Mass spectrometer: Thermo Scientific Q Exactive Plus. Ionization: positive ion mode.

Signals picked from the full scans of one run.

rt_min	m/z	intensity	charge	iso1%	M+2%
0.93	173.1284	1.1e6	-	-	-
0.93	217.0109	7.4e5	-	-	-
0.93	103.0389	5.5e5	-	-	-
0.95	101.0233	5.4e5	-	-	-
0.96	195.1226	2.3e6	-	-	-
0.96	191.0913	9.2e5	-	-	-
0.96	247.0577	6.6e5	-	-	-
1.00	254.1597	9.7e5	-	-	-
1.00	209.1018	7.1e5	-	-	-
1.03	98.5120	3.0e6	-	-	-
1.03	182.0292	1.3e6	-	-	-
1.04	113.9636	1.5e6	-	-	-
1.04	240.1805	5.8e5	-	-	-
1.04	110.0200	5.2e5	-	-	-
1.07	116.0705	4.7e6	-	-	-
1.12	172.9770	8.2e5	-	-	-
1.24	131.1177	1.3e6	-	-	-
1.24	141.9585	7.6e5	-	-	-
1.26	342.1390	1.1e6	-	-	-
1.26	121.0316	6.8e5	-	-	-
1.27	154.0974	4.6e6	-	-	-
1.27	136.0617	4.2e6	-	-	-
1.27	123.0552	4.1e6	-	-	-
1.27	174.0760	3.7e6	1	8	16
1.27	224.1280	3.5e6	1	11	-
1.27	280.1389	3.3e6	-	-	-
1.27	230.1135	3.3e6	-	-	-
1.27	203.1390	3.0e6	-	-	-
1.27	84.0809	2.9e6	-	-	-
1.27	212.1028	2.7e6	-	-	-
1.27	250.1285	2.5e6	-	-	-
1.27	247.1289	2.3e6	1	15	-
1.27	244.1291	2.2e6	-	-	-
1.27	262.1284	2.2e6	-	-	-
1.27	112.0504	2.1e6	-	-	-
1.27	84.0445	2.0e6	-	-	-
1.27	277.1756	2.0e6	-	-	-
1.27	85.0285	1.9e6	-	-	-
1.27	219.1340	1.8e6	-	-	-
1.27	320.1449	1.8e6	-	-	-
1.27	231.1339	1.8e6	-	-	-
1.27	244.0926	1.8e6	-	-	-
1.27	321.1289	1.7e6	-	-	-
1.27	155.0814	1.7e6	-	-	-
1.27	131.0338	1.6e6	-	-	-
1.27	190.1072	1.5e6	-	-	-
1.27	233.1131	1.5e6	-	-	-
1.27	248.1128	1.5e6	-	-	-
1.27	254.1246	1.4e6	-	-	-
1.27	321.1653	1.4e6	-	-	-
1.27	325.1130	1.3e6	-	-	-
1.27	371.1008	1.3e6	1	27	17
1.27	290.1343	1.2e6	-	-	-
1.27	97.0283	1.1e6	-	-	-
1.27	210.1158	1.1e6	-	-	-
1.27	258.1084	1.1e6	-	-	-
1.27	206.1022	1.1e6	-	-	-
1.27	186.1179	1.0e6	-	-	-
1.27	189.0868	1.0e6	-	-	-
1.27	146.1307	1.0e6	-	-	-
1.27	219.0976	1.0e6	-	-	-
1.27	272.1715	9.7e5	-	-	-
1.27	218.1022	9.6e5	-	-	-
1.27	157.0607	9.4e5	-	-	-
1.27	254.0884	9.4e5	-	-	-
1.27	236.1128	8.8e5	-	-	-
1.27	246.1086	8.8e5	-	-	-
1.27	305.1341	8.8e5	-	-	-
1.27	277.1392	8.6e5	-	-	-
1.27	256.0815	8.0e5	-	-	-
1.27	216.0979	7.9e5	-	-	-
1.27	307.1497	7.9e5	-	-	-
1.27	226.1185	7.9e5	-	-	-
1.27	235.1188	7.8e5	-	-	-
1.27	176.0553	7.7e5	-	-	-
1.27	294.1182	7.7e5	-	-	-
1.27	295.1024	7.2e5	-	-	-
1.27	331.1133	6.9e5	-	-	-
1.27	103.0389	6.8e5	-	-	-
1.27	273.1442	6.8e5	-	-	-
1.27	168.0655	6.8e5	-	-	-
1.27	156.0290	6.7e5	-	-	-
1.27	172.0968	6.7e5	-	-	-
1.27	95.0603	6.6e5	-	-	-
1.27	434.2240	6.6e5	-	-	-
1.27	176.0916	6.3e5	-	-	-
1.27	247.1651	6.3e5	-	-	-
1.27	175.1076	6.3e5	-	-	-
1.27	304.1501	6.1e5	-	-	-
1.27	330.1391	5.9e5	-	-	-
1.27	174.1124	5.9e5	-	-	-
1.27	277.1030	5.9e5	-	-	-
1.27	266.1498	5.8e5	-	-	-
1.27	111.0439	5.7e5	-	-	-
1.27	171.0763	5.7e5	-	-	-
1.27	163.0710	5.6e5	-	-	-
1.27	246.1810	5.5e5	-	-	-
1.27	475.1654	5.3e5	-	-	-
1.27	232.1180	5.3e5	-	-	-
1.28	116.0528	4.5e6	-	-	-
